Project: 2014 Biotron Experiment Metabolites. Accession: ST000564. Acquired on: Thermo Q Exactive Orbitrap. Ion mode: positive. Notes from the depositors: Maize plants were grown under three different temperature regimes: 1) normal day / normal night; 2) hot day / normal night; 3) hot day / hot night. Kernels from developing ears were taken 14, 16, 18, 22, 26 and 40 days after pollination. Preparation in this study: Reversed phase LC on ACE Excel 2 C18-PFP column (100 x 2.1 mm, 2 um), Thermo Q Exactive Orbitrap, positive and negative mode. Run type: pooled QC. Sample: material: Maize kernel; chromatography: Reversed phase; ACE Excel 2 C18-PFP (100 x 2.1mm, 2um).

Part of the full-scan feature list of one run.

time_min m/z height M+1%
16.72 83.0526 2.5e5 -
16.72 98.9847 7.3e4 -
16.73 89.5072 2.6e5 -
16.73 797.5917 7.3e4 -
16.73 89.0716 4.9e4 -
16.73 83.0693 2.6e5 -
16.73 83.0778 8.9e4 -
16.73 124.0761 4.6e4 -
16.74 83.0410 2.8e5 -
16.74 112.0763 4.4e4 -
16.75 427.3611 9.4e4 -
16.75 773.6236 4.9e4 -
16.76 84.0450 1.2e5 -
16.76 146.0716 4.4e4 -
16.77 102.0344 3.6e5 -
16.77 794.5671 1.0e5 -
16.77 105.0311 5.1e4 -
16.77 732.5546 1.0e5 -
16.77 98.9847 6.6e4 -
16.78 815.6972 5.3e4 -
16.78 368.4254 5.2e4 -
16.78 559.4398 4.7e4 -
16.78 126.0917 4.5e4 -
16.78 210.1026 4.5e4 -
16.78 145.9858 4.4e4 -
16.78 84.0450 1.1e5 -
16.78 599.1592 4.3e4 -
16.79 114.1281 6.2e4 -
16.79 132.1022 4.3e4 -
16.80 811.6043 2.7e5 -
16.80 128.1436 6.5e4 -
16.80 424.3968 5.5e4 -
16.80 230.1402 4.5e4 -
16.80 734.5684 1.2e5 -
16.80 770.6071 1.1e5 -
16.80 180.1134 4.2e4 -
16.81 111.0670 2.1e5 -
16.81 119.0607 1.3e5 -
16.81 813.6845 1.2e5 -
16.81 133.0763 1.1e5 -
16.81 136.0619 6.9e4 -
16.81 121.0513 6.2e4 -
16.81 141.9585 4.4e4 -
16.82 789.6135 3.7e5 -
16.82 141.1024 9.2e4 -
16.82 84.0814 7.6e4 -
16.82 846.6605 6.4e4 -
16.82 172.0719 5.6e4 -
16.82 843.6412 4.3e4 -
16.82 101.0687 1.4e5 -
16.82 179.1294 4.6e4 -
16.83 86.0971 3.4e5 -
16.83 179.0705 6.0e4 -
16.83 772.6199 7.5e4 -
16.83 407.2496 4.7e4 -
16.84 171.1492 4.1e5 -
16.84 128.1073 5.6e4 -
16.84 716.5599 5.6e4 -
16.84 100.0512 4.3e4 -
16.84 291.1954 7.2e4 -
16.84 629.1952 7.1e4 55
16.84 158.0966 6.2e4 -
16.84 184.0735 4.5e4 -
16.84 824.5579 4.4e4 -
16.84 109.5246 4.3e4 -
16.85 89.5071 2.4e5 -
16.85 224.0118 1.3e5 -
16.85 98.0970 5.7e4 -
16.85 125.0824 6.0e5 -
16.85 813.6203 1.9e5 -
16.85 101.0989 1.4e5 -
16.85 101.0826 1.3e5 -
16.85 126.0776 1.0e5 -
16.85 628.1951 9.0e4 -
16.85 233.1511 6.5e4 -
16.85 168.1133 6.3e4 -
16.85 136.1123 6.0e4 -
16.85 174.1029 4.6e4 -
16.86 84.0580 4.9e5 -
16.86 876.5691 1.3e5 -
16.86 76.0765 7.7e4 -
16.86 116.1074 6.3e4 -
16.86 461.3304 5.4e4 -
16.86 124.0761 5.2e4 -
16.86 73.0768 4.8e4 -
16.86 800.6179 1.8e5 -
16.87 814.6333 3.5e5 -
16.87 102.0686 2.2e5 -
16.87 179.0639 6.3e4 -
16.87 400.3786 4.4e4 -
16.88 781.5566 6.2e5 -
16.88 744.5905 3.5e5 -
16.88 86.0971 3.1e5 -
16.88 817.6240 1.5e5 -
16.88 84.0450 1.3e5 -
16.88 98.9848 6.8e4 -
16.88 822.5978 5.0e4 -
16.88 90.5074 4.8e4 -
16.88 180.9901 4.4e4 -
16.88 746.6054 1.6e5 49
16.88 804.5503 1.3e5 -
16.88 773.5884 7.2e4 68
16.88 877.5720 6.7e4 36
16.88 746.5672 5.9e4 -
16.88 240.2322 4.6e4 -
16.88 731.5773 4.4e4 -
16.89 150.1027 1.4e5 -
16.89 801.6195 9.1e4 -
16.89 102.1283 8.4e4 -
16.89 135.0919 7.1e4 -
16.89 212.1186 3.3e5 13
16.89 160.0872 4.7e4 -
16.90 150.0777 5.1e4 -
16.90 833.5872 4.8e4 -
16.90 761.5880 5.9e5 -
16.90 83.0810 3.2e5 -
16.90 89.5072 2.2e5 -
16.90 790.6160 7.2e4 -
16.90 768.5876 6.6e4 -
16.90 151.0868 4.9e4 -
16.90 116.0711 4.8e4 -
16.90 165.1024 4.8e4 -
16.91 807.5722 1.9e5 -
16.91 122.0967 1.5e5 -
16.91 137.0712 6.0e4 -
16.91 120.0813 5.1e4 -
16.91 733.5586 5.0e4 -
16.91 82.0273 7.8e4 -
16.91 225.1348 4.7e4 -
16.91 119.0259 4.6e4 -
16.91 209.9463 4.6e4 -
16.92 112.1126 1.3e5 -
16.92 138.0552 4.2e4 -
16.92 845.6561 2.1e5 -
16.92 766.5746 9.4e4 -
16.92 75.0642 7.7e4 -
16.92 126.1280 7.1e4 -
16.92 743.5775 5.6e4 -
16.92 161.1075 5.3e4 -
16.92 143.1181 4.5e4 -
16.93 489.3606 3.8e5 30
16.93 94.0657 2.6e5 -
16.93 158.9641 1.3e5 -
16.93 105.0149 5.8e4 -
16.93 89.0716 5.6e4 -
16.93 512.3474 5.4e4 -
16.94 74.0972 3.7e5 -
16.94 72.0816 3.4e5 -
16.94 110.0605 6.9e4 -
16.95 102.0667 3.0e5 -
16.95 100.1127 1.1e5 -
16.95 105.0546 5.7e4 -
16.95 134.0967 4.2e4 -
16.95 547.4136 8.2e4 -
16.95 147.0918 7.2e4 -
16.95 127.0730 6.1e4 -
16.95 784.0769 5.3e4 -
16.95 172.1528 4.9e4 -
16.96 123.0920 5.0e5 -
16.96 108.0813 2.5e5 -
16.96 119.0608 1.5e5 -
16.96 139.0980 1.4e5 -
16.96 96.0564 1.3e5 -
16.96 135.0667 1.2e5 -
16.96 248.1702 1.1e5 -
16.96 162.1027 1.0e5 -
16.96 152.1185 1.0e5 -
16.96 126.0778 9.8e4 -
16.96 112.0622 8.8e4 -
16.96 151.1232 8.0e4 -
16.96 135.0555 5.7e4 -
16.96 149.1076 5.2e4 -
16.96 806.5665 3.2e5 -
16.96 511.3424 1.7e5 -
16.96 83.0426 1.5e5 -
16.96 166.1089 1.1e5 -
16.96 834.5989 6.8e4 -
16.96 818.6336 6.4e4 -
16.96 176.1183 6.2e4 -
16.97 106.0461 6.2e5 -
16.97 844.6538 3.8e5 -
16.97 137.1076 1.7e5 -
16.97 144.1134 1.6e5 -
16.97 207.1243 1.0e5 -
16.97 376.3213 7.9e4 20
16.97 140.1072 7.9e4 -
16.97 126.0859 5.1e4 -
16.97 822.5980 4.8e4 55
16.97 230.1401 4.4e4 -
16.97 296.2589 4.2e4 -
16.97 130.5336 2.7e5 -
16.97 742.5736 1.2e5 -
16.97 730.5752 6.2e4 -
16.97 166.1171 5.6e4 -
16.97 716.5602 5.4e4 -
16.98 810.5986 5.4e5 -
16.98 762.5908 1.6e5 -
16.98 756.5536 1.4e5 -
16.98 101.0605 1.3e5 -
16.98 848.5382 9.5e4 69
16.98 119.0606 8.6e4 -
16.98 115.0952 6.7e4 -
16.98 805.5571 6.5e4 -
16.98 96.0450 5.1e4 -
16.98 796.5833 4.9e4 -
16.98 216.9231 4.5e4 -
16.98 146.9805 4.0e5 -
16.98 132.0035 3.1e5 -
16.98 127.0869 1.7e5 -
16.98 125.1077 1.1e5 -
16.98 83.0775 8.3e4 -
16.98 139.0867 8.2e4 -
16.98 814.6873 6.1e4 -
16.98 156.1134 4.3e4 -
16.99 89.5072 2.7e5 -
16.99 119.0900 6.7e4 -
16.99 809.0850 5.2e4 -
16.99 155.1181 4.8e4 -
16.99 111.5195 4.7e4 -
16.99 109.5244 4.4e4 -
17.00 83.0813 3.2e5 -
17.00 213.1136 4.8e4 -
17.00 165.1138 4.8e5 -
17.00 164.1184 1.1e5 -
17.00 106.0399 1.1e5 -
17.00 836.6151 9.3e4 68
17.00 153.1025 6.0e4 -
17.00 254.2482 4.3e4 -
17.01 115.0870 4.7e5 -
17.01 151.0979 5.2e5 -
17.01 76.0401 4.1e5 -
17.01 138.1028 3.8e5 -
17.01 156.0769 3.8e5 -
17.01 142.0976 3.4e5 -
17.01 119.0819 3.0e5 -
17.01 89.0716 2.9e5 -
17.01 129.0663 2.4e5 -
17.01 154.0975 1.9e5 -
17.01 90.0557 1.8e5 -
17.01 181.1086 1.5e5 -
17.01 140.1183 1.3e5 -
17.01 71.0612 1.1e5 -
17.01 75.0561 1.1e5 -
17.01 192.1242 9.9e4 -
17.01 117.1028 9.7e4 -
17.01 114.0667 8.9e4 -
17.01 177.1135 8.2e4 -
17.01 178.1087 6.6e4 -
17.01 142.0614 5.7e4 -
17.01 98.0608 5.6e4 -
17.01 193.1086 4.7e4 -
17.01 116.0824 4.7e4 -
17.01 88.0400 4.5e4 -
17.02 181.0847 4.5e4 -
17.03 123.0669 7.3e4 -
17.03 167.1052 5.0e4 -
17.04 123.0557 5.0e5 7
17.04 169.0846 7.6e4 -
17.04 114.0685 7.1e4 -
17.04 136.0745 6.3e4 -
17.04 97.0529 1.4e5 -
17.04 164.1058 1.0e5 -
17.04 84.0579 8.3e4 -
17.04 114.0792 6.2e4 -
17.04 164.0821 4.9e4 -
17.04 99.0814 4.9e4 -
17.04 141.0793 4.2e4 -
17.05 165.0898 4.0e5 -
17.05 194.1163 1.5e5 -
17.05 72.0690 9.1e4 -
17.05 82.0425 7.8e4 -
17.05 233.1270 6.4e4 -
17.05 81.0644 5.3e4 -
17.05 118.0503 5.2e4 -
17.05 154.0612 5.0e4 -
17.05 84.0688 4.7e4 -
17.05 92.0376 3.2e5 -
17.08 162.0900 1.5e5 -
17.08 150.0902 1.5e5 -
17.08 164.1015 9.5e4 -
17.08 100.0529 7.1e4 -
17.08 106.0488 5.6e4 -
17.08 72.0452 2.6e5 -
17.08 94.0406 7.2e4 -
17.09 124.0636 5.5e5 -
17.09 137.0824 5.0e5 7
17.09 136.0509 2.5e5 -
17.09 166.0851 2.1e5 -
17.09 109.0640 4.1e5 6
17.09 189.1137 4.0e5 -
17.09 215.1168 3.9e5 12
17.09 109.0656 3.8e5 7
17.09 161.0948 3.3e5 5
17.09 115.0507 3.1e5 -
17.09 191.0927 2.8e5 -
17.09 122.0479 2.8e5 7
17.09 175.0879 2.7e5 -
17.09 200.0931 2.5e5 16
17.09 104.0375 1.6e5 -
17.09 112.0511 1.4e5 -
17.09 90.0556 1.1e5 -
17.09 214.1090 6.5e4 -
17.09 187.1266 6.4e4 -
17.09 435.2328 5.7e4 -
17.10 93.0454 4.9e5 -
17.10 166.0613 3.3e5 -
17.10 173.0824 2.6e5 -
17.10 225.0982 2.4e5 -
17.10 168.0905 2.2e5 -
17.10 120.0686 2.0e5 -
17.10 199.0854 1.7e5 -
17.10 137.0949 1.5e5 -
17.10 176.0436 1.4e5 -
17.10 203.1060 1.3e5 -
17.10 178.1086 1.3e5 -
17.10 121.0764 1.2e5 -
17.10 146.0714 9.3e4 -
17.10 196.1196 6.9e4 -
17.10 113.0351 5.9e4 -
17.10 187.0979 5.2e4 -
17.10 82.0425 1.7e5 -
17.10 94.0657 5.4e4 -
17.11 177.1033 5.1e5 -
17.11 434.2303 2.2e5 -
17.11 141.0660 1.7e5 -
17.11 248.1141 1.6e5 -
17.11 154.0867 8.4e4 -
17.11 151.1106 6.4e4 -
17.11 176.0558 5.1e4 -
17.11 180.0904 2.6e5 -
17.11 134.0611 1.1e5 -
17.11 100.0637 1.1e5 -
17.12 106.0407 7.9e4 -
17.12 97.0641 7.2e4 -
17.12 151.0617 4.8e4 -
17.14 104.0375 1.6e5 -
17.14 118.0528 8.2e4 -
17.14 167.1490 5.0e4 -
17.14 179.1551 4.3e4 -
17.14 131.0609 4.2e4 -
17.15 149.0626 1.1e5 -
17.15 331.2844 4.5e4 -
17.16 137.0822 3.9e5 -
17.16 206.0799 5.2e4 -
17.16 83.0501 4.9e4 -
17.16 99.0516 1.2e5 -
17.16 191.1121 7.4e4 -
17.16 83.0373 6.5e4 -
17.16 435.2333 6.3e4 -
17.17 124.0765 2.4e5 -
17.17 109.0650 2.3e5 -
17.17 95.0861 1.6e5 -
17.17 108.0989 1.6e5 -
17.17 123.0758 1.4e5 -
17.17 178.1126 1.3e5 -
17.17 108.0398 1.0e5 -
17.17 135.1126 9.8e4 -
17.17 176.0453 9.4e4 -
17.17 135.0456 7.5e4 -
17.17 176.1680 1.3e5 -
17.17 121.0532 1.1e5 -
17.17 216.1246 1.0e5 -
17.17 134.0609 8.5e4 -
17.17 144.0557 4.8e4 -
17.17 179.1570 4.6e4 -
17.18 126.0426 1.2e5 -
17.18 139.0743 4.9e4 -
17.19 135.1205 3.8e5 -
17.19 149.1302 2.0e5 -
17.19 161.1360 1.7e5 -
17.19 176.1313 1.1e5 -
17.19 136.0870 5.5e5 -
17.19 135.0370 3.5e5 -
17.19 109.0656 2.2e5 -
17.19 118.0529 2.0e5 -
17.19 218.1160 8.1e4 -
17.20 123.0432 2.9e5 -
17.20 207.0878 1.8e5 -
17.20 163.0855 1.0e5 -
17.20 204.0871 6.3e4 -
17.20 135.0623 3.8e5 -
17.20 135.0963 3.3e5 -
17.20 95.0502 2.4e5 -
17.20 149.0625 2.1e5 -
17.20 149.1022 1.8e5 -
17.20 161.1046 1.5e5 -
17.20 125.0349 1.3e5 -
17.20 147.0669 1.3e5 -
17.20 85.0529 9.1e4 -
17.21 135.0384 4.3e5 -
17.21 135.1222 2.9e5 -
17.21 118.0530 2.4e5 -
17.21 149.1321 1.5e5 -
17.21 161.0600 1.9e5 -
17.21 135.1112 1.2e5 -
17.21 149.1214 7.5e4 -
17.21 141.0547 6.0e4 -
17.22 190.0851 5.9e4 -
17.23 157.1224 7.4e4 -
17.23 104.0375 2.7e5 -
